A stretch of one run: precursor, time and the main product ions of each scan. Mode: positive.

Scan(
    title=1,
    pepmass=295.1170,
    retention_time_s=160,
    MZ=[280.115, 280.079, 278.105, 277.104, 266.107, 264.088, 256.044, 253.050, 253.024, 239.054, 238.076, 238.058, 237.043, 233.102, 232.109, 232.095, 231.114, 168.140, 166.961, 164.093, 136.067, 120.082],
    RelativeIntensity=[21, 26, 22, 15, 27, 37, 21, 19, 16, 17, 14, 15, 17, 17, 16, 46, 23, 21, 19, 100, 22, 36]
)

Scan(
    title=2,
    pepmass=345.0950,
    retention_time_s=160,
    MZ=[330.094, 328.165, 328.129, 328.101, 327.118, 313.075, 310.130, 305.038, 304.011, 302.096, 301.125, 301.082, 286.091, 285.071, 284.132, 284.115, 282.085, 269.118, 259.120, 242.102, 235.053, 199.182],
    RelativeIntensity=[19, 14, 21, 16, 100, 10, 10, 9, 41, 9, 14, 17, 10, 15, 18, 20, 27, 15, 9, 13, 13, 10]
)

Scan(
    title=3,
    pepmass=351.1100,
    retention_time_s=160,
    MZ=[181.090, 180.088, 162.077, 85.023],
    RelativeIntensity=[5, 100, 18, 5]
)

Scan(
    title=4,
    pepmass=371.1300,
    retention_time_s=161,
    MZ=[357.200, 354.140, 333.036, 333.015, 329.060, 326.129, 309.180, 309.105, 305.021, 303.104, 301.112, 277.032, 272.015, 257.058, 252.976, 252.006, 242.082, 210.081, 190.012, 182.122, 158.099, 83.052],
    RelativeIntensity=[23, 23, 23, 89, 30, 75, 27, 25, 29, 38, 37, 22, 38, 100, 28, 48, 57, 23, 26, 40, 28, 27]
)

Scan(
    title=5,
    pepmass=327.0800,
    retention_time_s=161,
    MZ=[312.126, 309.140, 309.019, 308.027, 295.071, 295.020, 293.019, 281.068, 279.996, 265.116, 265.102, 265.013, 263.053, 262.030, 261.030, 260.019, 251.072, 246.047, 243.124, 237.109, 233.036, 232.031],
    RelativeIntensity=[6, 7, 17, 100, 6, 13, 6, 7, 6, 18, 8, 14, 7, 7, 19, 7, 8, 8, 12, 7, 18, 17]
)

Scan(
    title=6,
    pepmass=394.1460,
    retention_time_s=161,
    MZ=[339.188, 310.186, 309.181, 278.086, 264.155, 221.188, 221.123, 220.118, 188.092, 136.061, 85.065],
    RelativeIntensity=[5, 4, 15, 7, 3, 3, 14, 100, 5, 7, 13]
)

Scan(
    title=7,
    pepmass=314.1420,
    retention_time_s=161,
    MZ=[267.110, 250.127, 249.123, 231.113, 221.092, 217.126, 216.123, 215.139, 203.116, 201.098, 186.092, 177.094, 176.092, 175.085, 159.064, 156.079, 120.081, 115.041, 99.045, 91.055, 84.081, 74.060],
    RelativeIntensity=[5, 6, 44, 9, 4, 12, 100, 5, 9, 3, 7, 4, 21, 15, 20, 5, 4, 5, 4, 9, 3, 3]
)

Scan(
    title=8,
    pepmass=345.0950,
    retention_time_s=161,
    MZ=[328.112, 328.043, 327.121, 326.126, 306.029, 305.021, 304.992, 304.017, 302.134, 286.092, 285.085, 284.110, 277.027, 262.989, 257.114, 242.078, 222.084, 216.088, 216.034, 173.968, 167.049, 106.087],
    RelativeIntensity=[20, 27, 33, 66, 17, 100, 14, 14, 15, 15, 15, 17, 18, 15, 18, 20, 15, 27, 14, 14, 23, 16]
)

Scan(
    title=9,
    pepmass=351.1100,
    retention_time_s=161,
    MZ=[336.140, 335.096, 334.133, 333.021, 319.127, 312.041, 311.041, 311.024, 292.183, 291.122, 267.041, 222.099, 181.102, 181.090, 180.088, 174.103, 166.032, 162.075],
    RelativeIntensity=[3, 4, 4, 5, 5, 4, 5, 4, 3, 3, 12, 3, 5, 7, 100, 4, 4, 13]
)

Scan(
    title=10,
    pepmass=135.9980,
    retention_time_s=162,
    MZ=[126.953, 121.030, 120.048, 119.036, 96.962, 94.039, 92.021, 80.049],
    RelativeIntensity=[5, 7, 17, 100, 29, 5, 8, 8]
)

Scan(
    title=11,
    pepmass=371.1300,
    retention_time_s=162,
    MZ=[356.087, 351.026, 334.024, 333.019, 332.032, 331.979, 331.027, 329.077, 327.134, 326.134, 309.177, 305.024, 288.987, 277.029, 261.032, 249.036, 242.082, 193.017, 172.995, 171.116, 164.107, 96.045],
    RelativeIntensity=[6, 7, 8, 100, 6, 6, 6, 12, 6, 10, 17, 28, 7, 12, 6, 6, 13, 5, 6, 6, 7, 7]
)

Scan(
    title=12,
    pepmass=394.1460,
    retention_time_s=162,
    MZ=[361.021, 357.203, 339.190, 334.026, 310.181, 309.181, 278.087, 264.145, 252.113, 237.108, 221.121, 220.118, 218.054, 210.112, 193.082, 164.108, 164.043, 138.056, 136.063, 134.048, 85.064, 72.081],
    RelativeIntensity=[5, 5, 4, 4, 6, 27, 14, 16, 3, 4, 18, 100, 5, 4, 3, 4, 3, 6, 12, 4, 18, 4]
)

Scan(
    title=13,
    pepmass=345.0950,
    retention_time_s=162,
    MZ=[341.192, 329.080, 328.111, 327.125, 327.108, 326.120, 307.999, 306.027, 305.023, 302.234, 301.095, 277.035, 269.153, 268.074, 265.098, 262.986, 233.046, 221.006, 188.986, 175.103, 167.045, 159.028],
    RelativeIntensity=[8, 14, 8, 17, 9, 8, 10, 14, 100, 8, 11, 17, 10, 8, 11, 11, 8, 16, 9, 9, 11, 10]
)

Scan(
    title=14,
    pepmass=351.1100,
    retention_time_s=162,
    MZ=[351.113, 335.114, 333.077, 333.020, 325.312, 311.957, 292.077, 290.022, 288.102, 284.098, 277.078, 277.042, 276.087, 261.032, 230.082, 205.089, 180.087, 162.077, 161.035, 143.036, 136.061, 120.024],
    RelativeIntensity=[9, 16, 12, 21, 8, 10, 16, 8, 9, 11, 18, 8, 13, 9, 9, 13, 100, 22, 11, 9, 11, 21]
)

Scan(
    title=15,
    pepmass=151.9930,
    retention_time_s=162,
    MZ=[138.001, 136.046, 136.035, 136.025, 136.013, 135.085, 135.031, 128.073, 127.060, 115.039, 113.965, 113.958, 112.981, 111.028, 110.032, 108.037, 107.047, 106.026, 96.042, 83.014, 79.039, 72.933],
    RelativeIntensity=[7, 11, 23, 5, 6, 5, 100, 7, 4, 5, 20, 12, 4, 5, 9, 4, 5, 5, 7, 8, 5, 8]
)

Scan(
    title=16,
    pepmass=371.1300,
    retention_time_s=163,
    MZ=[355.047, 354.115, 351.031, 341.152, 333.018, 305.020, 288.984, 277.023, 276.997, 265.192, 261.149, 261.126, 249.001, 242.081, 239.122, 210.066, 199.185, 199.175, 193.037, 193.009, 148.063, 86.097],
    RelativeIntensity=[6, 4, 8, 9, 100, 16, 15, 8, 7, 6, 6, 6, 7, 19, 4, 5, 6, 19, 5, 6, 5, 10]
)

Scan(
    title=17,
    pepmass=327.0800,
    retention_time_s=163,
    MZ=[311.051, 310.076, 309.056, 296.113, 294.087, 289.029, 287.010, 286.994, 286.125, 285.121, 285.081, 285.061, 265.112, 255.067, 253.092, 252.171, 242.055, 225.078, 211.045, 196.052, 186.005, 168.032],
    RelativeIntensity=[20, 21, 26, 30, 22, 29, 26, 22, 26, 23, 100, 83, 18, 55, 17, 16, 19, 25, 44, 18, 20, 31]
)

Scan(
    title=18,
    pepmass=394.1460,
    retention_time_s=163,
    MZ=[380.154, 375.037, 362.120, 361.014, 360.988, 350.127, 332.076, 314.987, 314.962, 309.177, 278.090, 277.193, 274.102, 274.080, 264.141, 257.131, 250.005, 234.085, 220.115, 217.016, 194.007, 121.036],
    RelativeIntensity=[23, 16, 15, 25, 22, 25, 15, 16, 20, 40, 51, 16, 17, 33, 34, 21, 21, 15, 100, 16, 22, 17]
)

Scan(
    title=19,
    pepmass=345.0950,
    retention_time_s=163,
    MZ=[329.151, 329.114, 329.071, 328.161, 328.109, 327.111, 306.026, 305.023, 303.090, 294.152, 285.074, 284.049, 274.113, 273.068, 262.980, 255.070, 245.092, 221.090, 212.052, 183.971, 146.115, 99.058],
    RelativeIntensity=[9, 25, 8, 9, 10, 17, 28, 100, 10, 11, 10, 8, 8, 15, 19, 18, 10, 10, 10, 11, 17, 10]
)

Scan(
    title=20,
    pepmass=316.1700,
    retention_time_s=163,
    MZ=[217.125, 216.122, 176.092, 159.065, 115.039, 102.091, 99.045],
    RelativeIntensity=[12, 100, 16, 22, 5, 4, 5]
)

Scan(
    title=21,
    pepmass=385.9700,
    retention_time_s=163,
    MZ=[382.013, 368.075, 349.009, 346.981, 346.896, 346.006, 345.073, 345.014, 321.020, 305.020, 282.053, 281.120, 268.071, 259.935, 246.089, 246.065, 238.064, 228.080, 187.100, 168.085, 147.047, 142.102],
    RelativeIntensity=[46, 45, 40, 47, 88, 100, 50, 77, 60, 50, 65, 41, 58, 97, 65, 77, 60, 58, 65, 40, 39, 82]
)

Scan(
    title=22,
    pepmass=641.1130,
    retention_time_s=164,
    MZ=[626.085, 624.092, 624.069, 623.066, 607.075, 607.053, 606.050, 605.047, 604.200, 596.073, 595.069, 578.182, 578.056, 577.049, 567.071, 550.081, 549.057, 539.093, 534.026, 521.061, 521.030, 517.111],
    RelativeIntensity=[6, 5, 15, 54, 13, 17, 26, 100, 7, 8, 9, 5, 16, 32, 15, 6, 33, 9, 7, 22, 17, 8]
)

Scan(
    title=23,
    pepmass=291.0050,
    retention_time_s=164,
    MZ=[272.057, 264.059, 263.055, 262.073, 249.037, 246.044, 245.043, 244.062, 235.059, 217.050, 207.061, 207.029, 206.044, 151.038, 139.041, 136.062, 83.012],
    RelativeIntensity=[5, 6, 17, 12, 4, 3, 16, 6, 9, 13, 6, 22, 18, 6, 6, 100, 3]
)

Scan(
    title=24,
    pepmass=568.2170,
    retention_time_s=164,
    MZ=[532.081, 531.078, 530.079, 515.167, 514.159, 450.154, 438.155, 437.155, 436.153, 420.127, 419.128, 418.143, 372.160, 363.135, 326.127, 285.128, 268.100, 242.089, 241.087, 168.102, 134.027, 108.049],
    RelativeIntensity=[9, 9, 3, 5, 11, 6, 12, 21, 100, 3, 8, 3, 8, 9, 3, 3, 10, 4, 32, 5, 3, 4]
)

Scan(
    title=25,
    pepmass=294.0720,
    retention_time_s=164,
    MZ=[277.028, 262.072, 253.025, 252.050, 247.107, 206.041, 147.041, 141.003, 137.078, 137.065, 136.062],
    RelativeIntensity=[3, 38, 3, 4, 6, 4, 3, 4, 3, 5, 100]
)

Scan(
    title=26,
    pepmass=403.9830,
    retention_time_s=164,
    MZ=[387.116, 363.070, 362.011, 345.056, 339.158, 325.951, 323.057, 321.020, 319.003, 318.027, 317.078, 306.025, 305.020, 304.048, 273.083, 272.333, 272.079, 259.066, 233.130, 227.007, 136.077, 130.088],
    RelativeIntensity=[4, 7, 12, 5, 6, 10, 5, 6, 6, 4, 9, 8, 6, 4, 13, 5, 100, 5, 7, 4, 13, 4]
)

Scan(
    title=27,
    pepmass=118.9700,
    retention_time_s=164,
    MZ=[108.058, 94.099, 92.023, 91.054, 77.040, 59.073],
    RelativeIntensity=[20, 23, 100, 25, 32, 22]
)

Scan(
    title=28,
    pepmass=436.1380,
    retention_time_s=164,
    MZ=[420.133, 419.135, 419.121, 389.061, 377.009, 373.164, 372.163, 361.016, 355.124, 339.134, 333.014, 322.107, 321.019, 296.092, 280.075, 268.094, 262.103, 242.086, 241.085, 132.091, 121.068, 102.058],
    RelativeIntensity=[16, 22, 16, 17, 54, 17, 28, 100, 19, 32, 16, 33, 44, 15, 14, 13, 26, 14, 98, 26, 21, 19]
)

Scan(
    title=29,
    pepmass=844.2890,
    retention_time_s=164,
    MZ=[642.074, 641.069, 624.063, 623.062, 606.046, 605.047, 579.091, 577.052, 537.139, 536.128, 535.132, 534.123, 520.132, 519.125, 518.123, 501.115, 500.112, 432.049, 431.053, 415.044, 414.038, 386.049],
    RelativeIntensity=[4, 23, 10, 30, 6, 23, 4, 5, 9, 12, 12, 4, 12, 32, 100, 13, 41, 6, 4, 9, 46, 8]
)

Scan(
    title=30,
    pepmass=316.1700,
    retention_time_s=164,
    MZ=[217.126, 216.123, 176.092, 159.066, 115.040, 102.090, 99.044],
    RelativeIntensity=[13, 100, 15, 20, 5, 4, 4]
)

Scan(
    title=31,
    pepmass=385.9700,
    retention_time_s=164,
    MZ=[371.095, 367.073, 348.019, 345.017, 323.119, 302.029, 282.058, 271.125, 258.110, 256.056, 240.105, 238.058, 237.120, 234.052, 228.086, 221.085, 205.030, 196.979, 192.085, 156.105, 148.079, 136.062],
    RelativeIntensity=[15, 14, 14, 11, 100, 13, 12, 20, 12, 14, 11, 16, 11, 34, 15, 12, 19, 16, 22, 12, 11, 13]
)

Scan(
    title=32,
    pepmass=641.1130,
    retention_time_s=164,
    MZ=[624.053, 623.059, 608.132, 608.063, 607.128, 607.097, 607.061, 606.052, 605.051, 595.075, 589.059, 579.075, 578.060, 577.051, 567.083, 550.063, 549.063, 533.069, 522.073, 522.046, 521.084, 521.046],
    RelativeIntensity=[14, 59, 9, 8, 15, 13, 24, 51, 100, 12, 11, 14, 9, 32, 10, 12, 39, 10, 6, 7, 7, 42]
)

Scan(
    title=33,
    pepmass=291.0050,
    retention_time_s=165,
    MZ=[275.058, 263.056, 262.071, 247.104, 246.047, 245.044, 244.061, 235.063, 235.050, 232.084, 217.049, 208.028, 207.067, 207.030, 206.046, 182.082, 165.055, 151.040, 139.037, 136.075, 136.056, 123.042],
    RelativeIntensity=[13, 68, 70, 33, 14, 75, 14, 27, 16, 35, 43, 16, 13, 78, 100, 18, 25, 18, 20, 61, 15, 13]
)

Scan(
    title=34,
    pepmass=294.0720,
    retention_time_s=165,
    MZ=[280.085, 279.041, 277.038, 276.061, 275.056, 262.070, 253.022, 248.112, 247.108, 209.044, 202.083, 194.086, 189.081, 182.082, 179.063, 165.053, 148.067, 137.079, 136.071, 135.026, 123.046, 119.049],
    RelativeIntensity=[8, 6, 6, 6, 12, 66, 12, 15, 32, 8, 8, 6, 6, 18, 6, 23, 7, 18, 100, 7, 10, 7]
)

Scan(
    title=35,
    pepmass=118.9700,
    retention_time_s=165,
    MZ=[117.055, 103.057, 95.034, 94.024, 93.032, 92.043, 92.026, 92.020, 91.053, 77.038, 65.015],
    RelativeIntensity=[36, 28, 32, 56, 56, 56, 81, 43, 100, 94, 100]
)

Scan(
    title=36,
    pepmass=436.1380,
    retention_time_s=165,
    MZ=[418.050, 378.008, 377.177, 377.004, 376.039, 375.031, 361.048, 361.013, 349.015, 321.007, 313.026, 305.115, 300.064, 292.040, 275.043, 265.122, 241.114, 235.071, 217.011, 194.083, 132.038, 74.028],
    RelativeIntensity=[20, 24, 13, 58, 13, 20, 18, 100, 17, 15, 13, 15, 14, 13, 42, 13, 13, 14, 14, 30, 14, 13]
)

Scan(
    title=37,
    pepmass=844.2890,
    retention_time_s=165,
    MZ=[643.072, 642.071, 641.070, 639.063, 624.060, 623.061, 622.052, 606.055, 605.047, 595.074, 579.090, 536.138, 535.134, 535.115, 519.137, 518.162, 518.125, 500.114, 494.067, 432.069, 414.040, 391.025],
    RelativeIntensity=[15, 21, 41, 19, 20, 88, 17, 31, 55, 10, 10, 16, 10, 10, 10, 9, 100, 50, 13, 10, 46, 9]
)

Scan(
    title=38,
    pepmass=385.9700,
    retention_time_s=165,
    MZ=[369.110, 367.148, 348.035, 347.031, 346.963, 345.012, 328.044, 324.127, 324.107, 323.121, 310.113, 305.022, 304.973, 285.043, 259.067, 237.095, 237.083, 234.056, 217.038, 169.135, 164.035, 96.074],
    RelativeIntensity=[3, 3, 6, 9, 4, 5, 3, 16, 6, 100, 4, 4, 3, 5, 4, 8, 6, 3, 3, 6, 3, 4]
)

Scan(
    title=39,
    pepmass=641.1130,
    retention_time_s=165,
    MZ=[624.067, 623.062, 608.107, 607.067, 606.057, 605.050, 596.065, 595.061, 589.112, 589.057, 579.070, 578.060, 577.060, 567.071, 562.061, 551.075, 550.066, 549.058, 533.067, 521.067, 521.026, 493.072],
    RelativeIntensity=[22, 57, 8, 20, 38, 100, 6, 13, 4, 10, 5, 11, 28, 8, 4, 10, 13, 35, 8, 8, 18, 7]
)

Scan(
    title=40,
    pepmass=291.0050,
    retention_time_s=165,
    MZ=[272.055, 264.057, 263.054, 262.077, 247.109, 246.048, 245.044, 244.057, 235.060, 232.082, 217.049, 208.032, 207.048, 207.029, 206.045, 202.118, 202.106, 179.035, 151.039, 136.078, 136.063, 102.091],
    RelativeIntensity=[33, 9, 45, 10, 10, 10, 51, 10, 17, 9, 22, 9, 15, 74, 100, 11, 11, 9, 14, 9, 10, 10]
)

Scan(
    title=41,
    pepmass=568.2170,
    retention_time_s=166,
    MZ=[553.234, 553.209, 550.078, 531.083, 524.083, 504.278, 501.096, 490.073, 454.127, 445.066, 443.041, 440.084, 437.159, 436.150, 435.114, 431.046, 399.055, 373.081, 259.023, 242.085, 222.056, 215.033],
    RelativeIntensity=[100, 39, 48, 89, 51, 55, 84, 36, 36, 65, 74, 38, 37, 75, 72, 69, 43, 49, 78, 48, 52, 46]
)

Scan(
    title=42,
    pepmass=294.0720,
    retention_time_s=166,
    MZ=[278.067, 277.072, 276.059, 275.056, 266.068, 264.031, 262.069, 254.066, 252.045, 250.716, 243.129, 236.990, 235.015, 202.107, 193.138, 164.092, 159.070, 145.050, 137.064, 136.074, 136.060, 102.092],
    RelativeIntensity=[35, 30, 28, 38, 39, 61, 38, 30, 30, 31, 38, 28, 34, 100, 85, 36, 30, 29, 38, 84, 49, 75]
)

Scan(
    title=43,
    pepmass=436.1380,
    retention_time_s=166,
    MZ=[421.112, 420.173, 377.005, 376.030, 375.030, 373.172, 361.015, 359.164, 357.982, 348.037, 322.136, 321.049, 321.015, 320.046, 319.039, 316.973, 306.108, 305.115, 292.004, 241.112, 194.088, 102.054],
    RelativeIntensity=[35, 29, 45, 100, 49, 31, 70, 44, 35, 25, 26, 30, 67, 48, 55, 61, 29, 26, 33, 26, 47, 25]
)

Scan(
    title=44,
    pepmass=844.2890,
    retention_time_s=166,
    MZ=[815.223, 641.075, 625.068, 624.061, 623.065, 623.035, 621.043, 605.079, 605.046, 554.088, 519.100, 518.125, 518.096, 506.173, 500.125, 477.070, 432.045, 415.039, 333.007, 327.174, 193.135, 192.028],
    RelativeIntensity=[18, 51, 20, 28, 30, 25, 35, 23, 100, 16, 14, 68, 15, 13, 47, 25, 13, 14, 16, 19, 20, 18]
)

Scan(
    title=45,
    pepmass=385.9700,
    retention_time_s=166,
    MZ=[370.064, 369.168, 348.016, 347.033, 346.964, 323.120, 320.038, 319.034, 305.027, 300.974, 291.039, 277.025, 275.973, 275.045, 274.019, 265.111, 264.010, 259.066, 234.053, 195.082, 174.159, 168.083],
    RelativeIntensity=[7, 16, 7, 100, 20, 28, 10, 18, 8, 7, 17, 7, 6, 8, 10, 8, 7, 11, 8, 9, 8, 9]
)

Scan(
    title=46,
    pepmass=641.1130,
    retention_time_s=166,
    MZ=[624.065, 623.061, 607.066, 606.052, 605.050, 596.056, 595.067, 589.052, 579.068, 578.057, 577.054, 567.068, 550.077, 550.053, 549.063, 533.066, 522.066, 521.069, 521.029, 505.065, 493.070, 466.044],
    RelativeIntensity=[14, 48, 23, 44, 100, 5, 18, 10, 9, 14, 27, 10, 7, 6, 44, 6, 9, 16, 16, 5, 6, 5]
)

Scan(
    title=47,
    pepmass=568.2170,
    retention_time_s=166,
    MZ=[552.043, 549.059, 527.039, 526.037, 522.062, 511.091, 474.043, 454.128, 453.144, 449.134, 436.159, 431.056, 399.046, 396.129, 386.087, 357.048, 296.089, 275.055, 215.042, 211.933, 168.106, 107.049],
    RelativeIntensity=[34, 40, 46, 43, 48, 48, 58, 41, 55, 53, 42, 100, 68, 60, 36, 44, 37, 34, 47, 44, 35, 53]
)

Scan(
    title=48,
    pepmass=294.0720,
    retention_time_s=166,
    MZ=[276.021, 265.072, 264.072, 254.063, 253.030, 252.074, 251.058, 238.012, 237.001, 235.119, 220.057, 202.107, 193.049, 180.086, 165.050, 164.091, 161.104, 159.030, 150.080, 136.075, 123.116, 102.091],
    RelativeIntensity=[22, 33, 24, 32, 52, 34, 27, 31, 25, 32, 22, 64, 24, 31, 23, 24, 35, 34, 39, 100, 26, 43]
)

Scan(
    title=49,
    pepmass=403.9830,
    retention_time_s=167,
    MZ=[375.150, 363.186, 362.981, 362.027, 362.005, 361.130, 358.044, 347.039, 346.985, 335.035, 319.040, 305.906, 291.037, 274.129, 273.076, 272.078, 248.054, 248.001, 193.963, 187.977, 174.967, 173.956],
    RelativeIntensity=[8, 6, 6, 5, 13, 7, 7, 8, 7, 6, 8, 5, 6, 9, 13, 100, 6, 11, 7, 6, 5, 6]
)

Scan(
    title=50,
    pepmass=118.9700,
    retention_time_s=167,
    MZ=[117.057, 102.010, 94.042, 93.043, 92.027, 91.057, 90.049, 77.043, 67.031],
    RelativeIntensity=[18, 17, 21, 18, 100, 76, 49, 19, 30]
)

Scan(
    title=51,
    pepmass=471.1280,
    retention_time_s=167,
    MZ=[471.135, 443.141, 430.103, 427.143, 426.136, 425.128, 413.105, 412.097, 368.108, 342.086, 325.095, 322.103, 308.091, 307.087, 279.096, 266.060, 263.097, 261.080, 248.048, 204.063, 161.050, 143.040],
    RelativeIntensity=[100, 2, 1, 4, 2, 11, 2, 12, 1, 1, 5, 1, 5, 31, 1, 2, 3, 5, 6, 1, 3, 13]
)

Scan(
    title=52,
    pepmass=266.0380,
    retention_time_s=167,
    MZ=[250.072, 248.092, 248.053, 248.042, 239.063, 234.074, 234.059, 226.069, 224.998, 223.077, 221.128, 220.082, 220.050, 206.078, 192.051, 189.059, 188.056, 176.053, 158.106, 137.054, 136.061, 119.035],
    RelativeIntensity=[10, 17, 17, 6, 8, 11, 17, 7, 7, 5, 5, 28, 9, 7, 36, 15, 100, 7, 5, 6, 40, 6]
)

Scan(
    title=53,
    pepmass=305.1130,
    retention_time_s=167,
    MZ=[291.080, 291.059, 290.065, 286.150, 280.056, 272.053, 267.047, 266.064, 265.028, 264.061, 262.066, 262.039, 256.082, 244.055, 223.979, 222.073, 222.042, 219.055, 218.068, 206.051, 206.037, 102.013],
    RelativeIntensity=[8, 27, 100, 14, 7, 7, 5, 13, 6, 5, 6, 11, 6, 10, 9, 5, 6, 6, 10, 24, 8, 5]
)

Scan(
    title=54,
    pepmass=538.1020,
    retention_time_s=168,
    MZ=[538.099, 523.094, 510.101, 499.141, 496.121, 482.107, 452.290, 419.022, 409.157, 399.093, 361.975, 319.054, 318.015, 306.052, 259.090, 238.012, 234.023, 232.023, 229.019, 180.105, 178.026, 160.066],
    RelativeIntensity=[46, 26, 50, 27, 34, 67, 33, 23, 29, 26, 31, 28, 27, 30, 27, 24, 100, 37, 23, 30, 43, 25]
)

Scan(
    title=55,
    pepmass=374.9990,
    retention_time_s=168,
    MZ=[358.055, 340.247, 336.984, 336.054, 336.037, 335.057, 335.033, 334.983, 334.018, 333.017, 331.168, 331.117, 319.173, 306.045, 277.027, 244.083, 243.085, 242.080, 231.102, 214.081, 204.056, 125.027],
    RelativeIntensity=[19, 32, 23, 23, 33, 26, 48, 20, 56, 100, 45, 28, 47, 19, 27, 39, 86, 20, 40, 74, 20, 22]
)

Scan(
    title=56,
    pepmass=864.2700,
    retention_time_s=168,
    MZ=[647.922, 641.093, 641.066, 641.042, 624.056, 623.065, 622.063, 606.063, 605.049, 577.052, 571.139, 555.141, 554.087, 549.064, 539.110, 539.080, 538.092, 525.207, 509.209, 374.047, 374.025, 152.055],
    RelativeIntensity=[9, 23, 18, 13, 10, 33, 61, 23, 86, 13, 9, 15, 10, 21, 23, 15, 100, 10, 21, 11, 23, 45]
)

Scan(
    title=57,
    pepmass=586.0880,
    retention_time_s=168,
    MZ=[571.138, 551.146, 543.053, 539.097, 526.041, 524.278, 521.046, 483.115, 456.009, 449.158, 437.043, 429.028, 376.050, 365.027, 361.984, 361.966, 345.978, 288.060, 254.062, 223.005, 204.091, 174.991],
    RelativeIntensity=[71, 36, 100, 54, 59, 36, 34, 40, 74, 76, 33, 40, 57, 34, 75, 47, 56, 47, 67, 59, 58, 35]
)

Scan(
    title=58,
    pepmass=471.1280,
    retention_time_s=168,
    MZ=[427.178, 427.147, 426.130, 425.132, 413.102, 412.095, 366.090, 342.094, 325.109, 325.092, 311.167, 308.185, 308.083, 307.086, 305.137, 266.064, 263.095, 261.079, 248.054, 220.056, 204.060, 143.039],
    RelativeIntensity=[8, 20, 18, 46, 6, 45, 6, 12, 11, 10, 6, 8, 7, 100, 8, 10, 6, 22, 12, 10, 10, 49]
)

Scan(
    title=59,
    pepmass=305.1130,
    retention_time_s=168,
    MZ=[291.043, 290.057, 289.019, 287.044, 286.065, 281.073, 267.005, 266.053, 264.103, 264.044, 263.006, 262.985, 259.057, 248.055, 221.964, 220.081, 220.059, 206.041, 203.978, 181.051, 154.090, 119.085],
    RelativeIntensity=[25, 88, 23, 25, 28, 30, 32, 100, 28, 53, 34, 46, 39, 28, 50, 57, 30, 24, 84, 37, 35, 37]
)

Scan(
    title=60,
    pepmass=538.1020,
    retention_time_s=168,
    MZ=[491.222, 408.119, 391.105, 381.143, 378.083, 362.104, 361.099, 360.090, 331.062, 317.052, 305.056, 296.058, 291.050, 282.094, 279.046, 279.031, 264.059, 254.011, 251.031, 236.040, 224.012, 223.002],
    RelativeIntensity=[27, 29, 32, 36, 53, 23, 46, 29, 100, 35, 24, 43, 23, 35, 25, 43, 38, 57, 47, 23, 59, 31]
)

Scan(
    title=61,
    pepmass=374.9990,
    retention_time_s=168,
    MZ=[361.086, 360.095, 359.135, 359.058, 351.037, 335.031, 334.085, 334.029, 333.016, 317.005, 314.079, 286.005, 277.058, 264.043, 249.119, 204.090, 201.081, 187.118, 182.027, 170.141, 165.012, 70.062],
    RelativeIntensity=[11, 15, 14, 17, 29, 40, 25, 13, 100, 17, 12, 12, 15, 11, 11, 22, 12, 17, 25, 14, 18, 12]
)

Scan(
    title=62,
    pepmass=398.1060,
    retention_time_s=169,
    MZ=[384.261, 379.150, 361.097, 361.019, 361.007, 359.106, 359.089, 359.034, 357.999, 355.018, 343.107, 318.089, 317.993, 317.979, 316.969, 310.069, 300.045, 288.202, 286.154, 279.060, 222.088, 202.109],
    RelativeIntensity=[13, 14, 100, 20, 47, 31, 11, 31, 18, 10, 12, 11, 9, 15, 27, 12, 11, 21, 10, 11, 21, 10]
)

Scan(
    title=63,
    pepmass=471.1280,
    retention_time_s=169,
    MZ=[443.132, 442.075, 430.070, 429.161, 428.119, 425.124, 407.165, 394.059, 387.106, 385.961, 373.022, 371.052, 357.059, 344.064, 340.203, 335.037, 325.105, 285.155, 254.137, 187.101, 159.025, 126.034],
    RelativeIntensity=[100, 25, 30, 29, 34, 25, 26, 29, 27, 27, 69, 25, 64, 48, 31, 50, 25, 27, 27, 31, 25, 26]
)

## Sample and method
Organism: Lecanicillium psalliotae
Mass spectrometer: Xevo TQ MS
Study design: Pure cultures of the hyperparasitic fungus Lecanicillium psalliotae were grown on different solid substrates (oats, brown rice, white rice, coffee) to compare their metabolite profiles. Runs include blanks and a pooled QC.
Strain: H35
Medium: oats
Data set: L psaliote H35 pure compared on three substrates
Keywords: Hyperparasite fungi
MassIVE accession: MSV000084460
